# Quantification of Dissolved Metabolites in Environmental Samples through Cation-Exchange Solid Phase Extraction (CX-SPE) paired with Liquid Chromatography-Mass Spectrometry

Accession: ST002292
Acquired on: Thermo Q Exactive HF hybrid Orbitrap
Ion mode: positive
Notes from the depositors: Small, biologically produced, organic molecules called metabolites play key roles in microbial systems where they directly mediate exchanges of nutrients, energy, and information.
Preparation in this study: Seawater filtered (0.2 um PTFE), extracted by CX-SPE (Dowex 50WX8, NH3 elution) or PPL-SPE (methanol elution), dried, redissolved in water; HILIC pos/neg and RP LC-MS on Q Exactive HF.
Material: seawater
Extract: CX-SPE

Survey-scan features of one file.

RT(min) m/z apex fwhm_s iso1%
0.10 109.102 1.1e5 7 -
0.10 399.346 7.4e4 5 -
0.11 115.051 9.9e4 4 -
0.11 134.071 9.2e4 5 -
0.11 150.103 8.3e4 4 -
0.11 153.077 8.1e4 5 -
0.11 70.041 6.9e4 5 -
0.11 111.081 6.0e4 5 -
0.11 135.067 4.8e4 7 -
0.11 121.029 4.4e4 16 -
0.11 163.075 4.3e4 8 -
0.13 122.060 9.1e4 6 -
0.13 116.071 9.1e4 8 -
0.13 128.107 9.0e4 6 -
0.13 98.061 8.9e4 7 -
0.13 117.103 8.3e4 29 -
0.13 148.098 7.8e4 5 -
0.13 123.056 7.2e4 9 -
0.13 128.071 6.4e4 7 -
0.13 113.046 6.1e4 5 -
0.13 114.055 5.3e4 6 -
0.13 103.051 4.5e4 5 -
0.13 127.050 4.4e4 13 -
0.13 138.055 3.2e4 13 -
0.14 284.197 1.1e5 9 -
0.14 71.061 8.1e4 17 -
0.14 383.134 7.2e4 9 -
0.14 334.002 5.6e4 5 -
0.14 280.121 5.4e4 4 -
0.14 394.189 5.4e4 10 -
0.14 398.265 4.7e4 10 -
0.14 340.349 2.9e4 9 -
0.16 533.351 4.6e4 6 -
0.16 224.100 3.7e4 12 -
0.16 397.398 3.5e4 6 -
0.16 310.311 3.2e4 6 -
0.16 252.123 2.8e4 9 -
0.18 252.138 4.4e4 14 -
0.18 352.260 3.0e4 8 -
0.18 295.025 2.3e4 5 -
